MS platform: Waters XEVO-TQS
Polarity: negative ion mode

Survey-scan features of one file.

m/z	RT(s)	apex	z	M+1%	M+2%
803.148	549	8.9e7	-	-	-
803.276	549	8.7e7	-	-	-
801.676	549	8.6e7	-	-	-
802.636	549	7.8e7	-	-	-
849.680	549	6.6e7	-	-	-
803.404	549	6.6e7	-	-	-
803.468	549	6.2e7	-	-	-
490.931	549	6.0e7	-	-	-
490.803	549	5.9e7	-	-	-
491.251	549	5.7e7	-	-	-
491.123	549	5.6e7	-	-	-
490.995	549	5.6e7	-	-	-
490.739	549	4.9e7	-	-	-
213.085	549	4.7e7	-	-	-
849.616	549	4.5e7	-	-	-
801.612	549	4.2e7	-	-	-
828.174	549	3.9e7	-	-	-
490.611	549	3.6e7	-	-	-
819.022	549	2.8e7	-	-	-
491.891	549	2.7e7	-	-	-
819.086	549	2.5e7	-	-	-
803.340	551	8.2e7	-	-	-
802.700	551	8.0e7	-	-	-
491.187	551	6.4e7	-	-	-
491.059	551	6.3e7	-	-	-
803.852	551	6.0e7	-	-	-
804.044	551	5.8e7	-	-	-
803.980	551	5.4e7	-	-	-
804.108	551	5.3e7	-	-	-
803.916	551	5.3e7	-	-	-
803.788	551	5.2e7	-	-	-
803.532	551	5.1e7	-	-	-
804.300	551	4.9e7	-	-	-
804.172	551	4.8e7	-	-	-
804.236	551	4.7e7	-	-	-
803.660	551	4.7e7	-	-	-
491.379	551	4.6e7	-	-	-
803.596	551	4.3e7	-	-	-
803.724	551	4.3e7	-	-	-
804.364	551	4.1e7	-	-	-
449.008	551	4.0e7	-	-	-
804.428	551	3.8e7	-	-	-
804.492	551	3.2e7	-	-	-
491.699	551	2.8e7	-	-	-
491.763	551	2.8e7	-	-	-
213.213	551	2.7e7	-	-	-
804.748	551	2.6e7	-	-	-
449.392	551	2.6e7	-	-	-
492.019	551	2.5e7	-	-	-
829.902	553	3.3e7	-	-	-
830.222	553	3.2e7	-	-	-
830.030	553	3.1e7	-	-	-
830.094	553	3.0e7	-	-	-
830.286	553	2.8e7	-	-	-
762.185	553	2.8e7	-	-	-
830.350	553	2.8e7	-	-	-
830.158	553	2.7e7	-	-	-
829.966	553	2.6e7	-	-	-
804.876	553	2.6e7	-	-	-
762.057	555	3.1e7	-	-	-
762.249	555	2.8e7	-	-	-
762.121	555	2.8e7	-	-	-
761.993	555	2.7e7	-	-	-
761.929	555	2.7e7	-	-	-
761.801	555	2.7e7	-	-	-
761.865	555	2.5e7	-	-	-
312.549	561	2.8e7	-	-	-
310.245	561	2.6e7	-	-	-
312.613	561	2.6e7	-	-	-
232.351	565	3.2e7	-	-	-
232.543	565	3.1e7	-	-	-
232.735	565	3.0e7	-	-	-
232.799	565	2.8e7	-	-	-
234.527	565	2.7e7	-	-	-
234.847	565	2.7e7	-	-	-
232.607	567	3.5e7	-	-	-
232.671	567	3.2e7	-	-	-
232.415	567	3.1e7	-	-	-
232.479	567	3.1e7	-	-	-
232.223	567	2.6e7	-	-	-
